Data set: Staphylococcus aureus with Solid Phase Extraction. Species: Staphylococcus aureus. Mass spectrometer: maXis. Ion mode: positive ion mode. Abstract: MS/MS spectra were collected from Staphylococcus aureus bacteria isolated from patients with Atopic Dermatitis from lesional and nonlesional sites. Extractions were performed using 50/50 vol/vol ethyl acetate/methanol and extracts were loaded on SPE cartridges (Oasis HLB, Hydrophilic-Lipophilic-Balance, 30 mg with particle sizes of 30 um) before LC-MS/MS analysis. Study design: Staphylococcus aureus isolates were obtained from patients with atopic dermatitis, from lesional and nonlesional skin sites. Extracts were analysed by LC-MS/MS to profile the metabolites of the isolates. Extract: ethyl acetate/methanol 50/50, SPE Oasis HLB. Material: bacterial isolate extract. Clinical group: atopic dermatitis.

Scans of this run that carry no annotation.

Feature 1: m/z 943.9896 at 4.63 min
133.084:107; 155.064:99; 224.057:64; 285.204:49; 299.161:91; 325.200:81; 370.663:56; 389.244:89; 418.181:78; 444.056:97; 457.249:78; 483.006:126; 618.410:54; 659.361:29; 706.975:68; 731.930:64; 794.079:33; 836.675:89; 905.888:29; 925.219:52; 928.022:91; 943.991:999

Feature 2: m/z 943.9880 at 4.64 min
199.096:60; 366.322:43; 367.019:82; 369.882:68; 371.223:55; 379.248:65; 390.811:59; 410.058:66; 430.099:74; 465.804:86; 483.278:45; 498.252:32; 537.929:54; 588.995:51; 614.200:19; 620.232:43; 623.282:54; 642.025:59; 650.355:37; 698.781:82; 755.414:76; 759.227:62; 812.499:17; 883.008:69; 911.005:45; 923.007:39; 929.013:51; 943.991:999

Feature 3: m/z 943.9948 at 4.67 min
177.169:67; 213.033:104; 221.166:29; 269.221:50; 271.106:78; 271.199:45; 329.219:69; 359.170:69; 420.805:31; 423.357:67; 441.360:56; 455.910:88; 477.217:55; 588.961:35; 608.749:32; 706.983:60; 707.427:52; 717.317:57; 730.071:91; 782.821:31; 837.121:56; 848.417:49; 851.949:46; 854.397:34; 905.708:46; 938.953:27; 943.992:999

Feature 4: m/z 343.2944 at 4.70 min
110.119:58; 130.084:191; 240.228:140; 259.041:123; 263.037:159; 277.023:123; 281.274:104; 303.969:211; 341.299:146; 341.717:140; 343.299:999

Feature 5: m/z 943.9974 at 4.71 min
109.104:110; 129.055:104; 147.067:168; 159.012:84; 161.127:86; 163.063:170; 189.179:107; 195.091:78; 203.180:90; 205.104:119; 205.160:148; 215.178:78; 217.177:117; 219.175:84; 227.182:102; 229.191:80; 235.210:83; 247.203:77; 248.211:80; 256.082:77; 283.244:74; 303.072:86; 305.080:78; 339.092:107; 383.329:186; 405.343:155; 423.353:364; 441.368:713; 442.376:276; 459.384:102; 617.404:74; 618.411:102; 635.414:161; 650.878:90; 797.446:112; 943.995:999

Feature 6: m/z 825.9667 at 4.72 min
155.067:84; 202.125:87; 262.935:69; 263.895:102; 315.904:82; 319.919:59; 321.935:104; 331.138:64; 333.947:94; 335.892:85; 335.948:99; 337.903:53; 353.911:82; 357.909:69; 358.888:99; 376.884:85; 403.030:59; 408.976:51; 411.933:87; 441.914:71; 449.924:62; 451.180:82; 461.218:62; 469.927:54; 521.236:64; 561.929:145; 569.979:102; 579.943:51; 604.380:105; 680.712:46; 693.828:74; 711.970:71; 713.957:72; 785.875:48; 822.050:102; 825.964:999

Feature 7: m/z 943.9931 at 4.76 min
155.076:62; 206.112:86; 213.101:78; 250.883:40; 339.234:90; 453.029:52; 534.141:41; 679.975:52; 686.993:62; 807.369:79; 809.265:33; 822.473:81; 827.864:46; 875.375:75; 878.849:62; 907.118:60; 927.686:68; 943.994:999

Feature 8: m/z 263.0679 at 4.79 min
262.020:102; 263.066:999; 263.122:114; 263.255:55

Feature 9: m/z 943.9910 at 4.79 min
109.115:52; 155.072:66; 216.082:77; 242.865:62; 264.103:61; 267.125:58; 285.189:42; 344.837:14; 355.081:15; 371.192:53; 389.178:38; 390.169:52; 473.226:46; 474.320:58; 477.944:53; 497.304:37; 511.105:34; 565.148:57; 566.007:94; 715.955:34; 801.014:65; 901.969:55; 943.991:999

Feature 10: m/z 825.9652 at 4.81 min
95.048:124; 109.024:172; 228.907:129; 236.961:104; 245.889:89; 247.923:96; 250.915:124; 263.882:56; 265.913:106; 289.894:71; 335.907:131; 339.895:96; 340.895:106; 355.913:66; 357.910:73; 377.913:159; 387.190:131; 411.953:104; 471.911:106; 473.292:114; 476.246:66; 498.862:139; 516.944:83; 524.952:137; 525.117:33; 581.929:91; 583.927:66; 599.925:86; 648.977:66; 693.830:111; 693.930:230; 695.918:121; 763.382:94; 805.130:66; 825.971:999

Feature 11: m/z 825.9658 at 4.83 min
199.090:94; 216.087:103; 222.900:155; 245.893:203; 247.925:140; 248.078:87; 263.910:101; 265.898:175; 289.160:120; 299.939:92; 319.929:109; 336.834:96; 339.970:103; 358.877:160; 415.245:87; 418.898:74; 437.949:85; 441.236:85; 460.191:109; 466.987:79; 471.923:96; 495.299:140; 511.999:74; 561.906:118; 581.936:177; 583.915:77; 583.962:114; 652.001:103; 677.970:74; 693.840:157; 693.952:280; 732.807:74; 761.029:87; 762.900:72; 822.242:131; 825.967:999

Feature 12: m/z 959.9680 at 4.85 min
155.069:144; 223.893:120; 226.997:177; 337.213:77; 340.182:43; 361.195:134; 398.160:241; 410.062:170; 441.298:180; 445.896:87; 455.206:150; 516.759:254; 519.036:90; 526.276:127; 568.302:177; 596.675:190; 645.972:124; 677.441:120; 713.952:144; 790.019:127; 825.977:80; 840.987:130; 843.994:134; 864.259:170; 865.661:90; 896.017:117; 896.917:110; 900.050:77; 901.967:107; 917.915:60; 922.001:60; 941.001:170; 957.897:80; 957.994:234; 959.963:999

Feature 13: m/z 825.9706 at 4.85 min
231.123:91; 244.884:76; 250.920:61; 252.935:181; 263.901:118; 293.901:81; 311.126:118; 317.866:93; 332.012:100; 335.897:98; 337.894:240; 338.935:103; 395.198:83; 399.242:78; 447.910:73; 470.900:137; 502.300:91; 526.179:108; 553.427:91; 581.921:262; 583.929:98; 615.410:113; 622.024:118; 627.320:88; 653.177:61; 678.987:127; 693.944:171; 704.110:73; 711.941:78; 737.355:125; 747.022:59; 764.487:71; 768.865:91; 822.011:100; 822.984:86; 825.975:999

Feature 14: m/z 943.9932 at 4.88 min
198.130:115; 199.098:90; 207.175:150; 280.974:31; 289.130:148; 310.183:140; 335.217:75; 353.241:108; 382.992:71; 387.922:92; 408.219:104; 421.074:56; 421.195:27; 439.352:94; 475.938:115; 535.152:67; 549.019:100; 626.148:77; 661.842:56; 702.562:29; 729.199:63; 751.095:63; 789.991:77; 802.868:48; 843.109:79; 855.807:79; 897.747:48; 941.590:113; 943.989:999

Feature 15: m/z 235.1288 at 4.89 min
188.933:138; 189.046:184; 194.104:149; 235.126:999

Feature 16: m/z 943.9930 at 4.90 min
147.064:82; 191.061:87; 234.896:135; 249.974:69; 289.684:28; 309.114:79; 314.255:104; 364.979:47; 409.123:42; 409.345:104; 445.756:85; 455.960:28; 603.401:77; 615.345:54; 633.392:35; 634.335:62; 641.320:104; 661.232:33; 698.063:33; 791.917:45; 888.832:47; 907.886:69; 919.249:42; 921.932:57; 931.134:54; 941.481:72; 943.993:999

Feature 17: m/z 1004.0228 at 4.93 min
200.097:183; 200.888:112; 248.102:218; 284.160:157; 334.896:163; 406.252:48; 447.141:160; 466.843:118; 473.136:86; 490.171:83; 551.281:125; 581.073:150; 590.875:163; 596.734:141; 664.001:118; 700.129:138; 765.456:144; 826.397:109; 881.961:115; 941.458:157; 943.170:109; 943.897:67; 943.998:999; 944.984:397; 945.031:183

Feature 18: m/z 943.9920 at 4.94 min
173.084:92; 205.103:88; 209.077:88; 295.195:88; 453.157:58; 621.924:52; 638.357:86; 657.987:80; 673.309:82; 694.371:66; 775.090:104; 812.116:52; 819.038:68; 904.918:54; 944.002:999

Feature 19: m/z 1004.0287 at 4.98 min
155.043:114; 172.059:129; 217.085:112; 222.114:62; 231.082:198; 231.148:84; 239.151:124; 244.131:141; 344.182:92; 349.942:87; 377.129:84; 391.139:79; 411.208:104; 418.869:62; 438.255:77; 446.222:62; 456.466:112; 475.987:57; 490.140:84; 491.132:82; 530.313:64; 549.716:67; 553.368:92; 566.219:114; 593.185:97; 603.262:131; 661.806:62; 715.325:64; 861.231:77; 943.916:69; 943.986:999; 944.070:52; 944.969:233; 945.935:64; 949.694:52; 991.551:72

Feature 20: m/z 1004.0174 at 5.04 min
140.081:158; 143.057:147; 200.143:179; 229.133:110; 232.854:158; 266.093:56; 284.124:70; 284.861:115; 331.133:131; 336.157:104; 367.208:166; 387.257:112; 409.108:78; 411.210:110; 425.929:123; 427.177:48; 428.252:51; 456.204:139; 475.174:115; 490.140:112; 490.326:91; 523.327:112; 578.320:99; 582.777:86; 584.561:83; 641.861:107; 700.359:94; 747.426:43; 756.932:91; 774.306:104; 943.804:83; 943.890:110; 943.989:999; 945.035:62; 947.359:62; 1000.596:88

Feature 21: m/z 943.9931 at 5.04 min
157.092:105; 246.878:102; 294.152:69; 359.006:80; 399.033:25; 454.278:56; 479.199:72; 652.054:40; 664.011:22; 678.000:41; 730.301:34; 762.659:25; 820.943:65; 880.014:30; 942.324:34; 943.988:999

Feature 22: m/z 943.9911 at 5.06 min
107.973:74; 160.076:78; 186.025:125; 204.060:67; 233.166:60; 272.168:32; 298.865:69; 300.288:31; 323.979:54; 340.994:29; 341.947:65; 353.236:18; 368.940:74; 533.745:35; 601.298:51; 657.962:28; 690.343:50; 714.344:28; 871.110:54; 943.994:999

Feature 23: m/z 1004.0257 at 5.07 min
163.069:217; 174.022:217; 200.100:175; 264.107:183; 283.892:198; 311.130:156; 315.109:202; 337.187:118; 353.208:114; 363.179:122; 403.185:92; 453.234:88; 490.212:149; 507.180:126; 517.186:145; 519.117:99; 530.285:141; 627.226:133; 770.892:145; 882.230:126; 883.982:126; 902.039:206; 914.735:130; 941.368:111; 941.578:95; 942.234:107; 943.843:103; 943.945:259; 943.993:999; 944.912:107; 944.979:195; 945.024:221; 945.338:133; 966.195:183; 967.995:84; 976.951:164

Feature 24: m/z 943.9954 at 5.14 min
155.074:98; 496.169:87; 504.961:78; 511.959:78; 537.171:62; 537.266:93; 591.014:73; 669.064:47; 695.775:120; 703.895:71; 796.838:78; 825.387:93; 868.976:60; 887.121:76; 887.523:36; 894.952:62; 903.084:67; 943.984:999

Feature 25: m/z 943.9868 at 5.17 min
251.041:35; 283.020:57; 311.009:63; 356.987:34; 428.278:117; 437.188:71; 499.288:37; 524.781:57; 651.384:59; 663.074:32; 663.203:66; 845.661:86; 846.985:71; 859.986:35; 943.996:999

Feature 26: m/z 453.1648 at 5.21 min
147.116:119; 453.169:999

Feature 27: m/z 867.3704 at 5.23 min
187.101:27; 205.105:22; 327.098:20; 438.203:23; 453.114:31; 453.166:999; 453.227:38; 454.166:191; 454.200:106; 455.163:139; 456.170:27; 505.315:23; 515.097:27

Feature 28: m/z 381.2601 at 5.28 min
199.981:102; 241.943:61; 243.936:91; 280.972:52; 294.914:73; 295.181:86; 318.883:64; 319.229:41; 335.134:82; 336.955:66; 339.219:75; 357.208:88; 359.246:48; 379.138:107; 381.264:999

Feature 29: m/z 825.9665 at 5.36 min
222.878:75; 225.934:82; 245.892:77; 248.893:75; 252.092:92; 252.933:73; 263.893:84; 299.061:86; 319.933:184; 325.972:54; 329.147:54; 337.903:67; 340.903:71; 355.914:77; 358.876:73; 358.902:100; 377.911:82; 447.037:90; 449.923:65; 469.928:84; 488.855:109; 549.663:69; 563.939:77; 579.943:65; 581.934:57; 582.923:100; 657.974:50; 667.175:98; 693.900:57; 693.956:84; 694.944:82; 695.933:113; 720.944:149; 727.308:78; 823.011:65; 825.960:999

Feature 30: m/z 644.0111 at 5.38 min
118.973:224; 181.023:53; 244.996:171; 285.951:163; 317.000:209; 339.210:209; 357.124:171; 388.293:148; 434.932:182; 524.078:106; 593.962:118; 602.003:228; 622.061:156; 644.018:999

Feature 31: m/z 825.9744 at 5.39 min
106.106:74; 201.979:82; 245.889:287; 247.930:114; 249.028:96; 266.883:104; 299.924:64; 319.921:135; 335.907:66; 337.894:191; 339.905:101; 355.918:109; 360.890:117; 426.143:122; 447.154:90; 449.931:162; 455.914:114; 466.913:112; 469.913:337; 518.842:72; 523.951:120; 551.490:122; 581.856:175; 581.906:117; 582.935:61; 583.928:93; 627.199:69; 658.045:61; 677.983:144; 693.945:85; 694.439:93; 720.837:74; 777.112:80; 784.182:96; 823.013:112; 825.968:999

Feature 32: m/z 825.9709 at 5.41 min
133.974:70; 189.077:122; 227.918:124; 237.994:109; 244.929:61; 245.888:120; 247.871:70; 247.926:102; 263.908:81; 264.893:211; 288.122:102; 300.995:109; 307.916:100; 317.895:33; 339.888:44; 339.934:113; 343.283:57; 355.916:146; 359.903:144; 360.874:126; 366.787:72; 441.962:91; 468.915:131; 469.932:85; 517.938:113; 521.224:96; 561.936:146; 581.935:94; 613.257:74; 657.986:50; 673.988:87; 693.939:270; 825.965:999

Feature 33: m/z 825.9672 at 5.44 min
171.108:37; 197.108:73; 199.190:101; 246.915:110; 262.899:67; 262.925:73; 263.912:101; 265.896:90; 299.257:90; 299.917:123; 321.928:103; 333.951:60; 340.917:86; 345.979:94; 355.171:86; 398.213:146; 427.903:49; 429.915:94; 437.087:60; 447.914:103; 470.898:110; 481.025:51; 514.975:52; 539.911:80; 545.947:52; 548.140:123; 581.809:64; 583.927:75; 593.545:62; 613.696:97; 693.946:62; 725.914:109; 747.004:71; 822.009:45; 822.955:56; 825.963:999

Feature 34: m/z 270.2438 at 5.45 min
123.117:54; 127.103:171; 210.893:142; 229.070:126; 229.217:180; 241.144:149; 250.980:228; 251.196:111; 270.243:999

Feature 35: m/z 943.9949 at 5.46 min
197.138:151; 312.151:67; 317.076:81; 382.940:148; 388.026:47; 484.914:151; 520.891:67; 664.972:106; 679.591:140; 688.505:100; 700.904:59; 712.411:89; 758.022:53; 796.922:89; 867.480:103; 875.954:120; 941.529:126; 943.987:999

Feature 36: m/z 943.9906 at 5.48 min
322.984:40; 405.168:61; 533.108:126; 607.146:159; 609.062:51; 654.845:49; 738.127:63; 775.028:23; 810.781:40; 824.103:107; 881.968:20; 933.722:83; 934.351:87; 943.996:999

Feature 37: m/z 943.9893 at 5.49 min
258.134:121; 262.091:61; 284.938:103; 419.235:89; 439.799:105; 448.935:85; 524.964:79; 556.929:123; 778.322:105; 780.366:44; 822.121:57; 841.007:44; 858.820:52; 885.666:26; 943.981:999

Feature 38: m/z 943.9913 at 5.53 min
260.187:70; 318.816:108; 398.799:108; 437.503:48; 528.256:62; 542.833:32; 547.708:62; 645.023:94; 699.008:110; 908.867:48; 940.523:65; 943.990:999

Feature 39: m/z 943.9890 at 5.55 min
117.009:52; 325.097:44; 357.146:83; 453.255:124; 487.205:126; 501.149:77; 587.050:34; 611.217:93; 614.276:77; 740.240:98; 745.468:57; 825.095:111; 868.819:67; 871.869:103; 887.778:65; 888.179:67; 921.056:106; 924.340:98; 929.933:52; 941.494:59; 944.002:999

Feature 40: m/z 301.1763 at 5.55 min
114.064:96; 207.138:83; 253.133:66; 258.247:57; 286.031:63; 297.106:70; 301.174:999
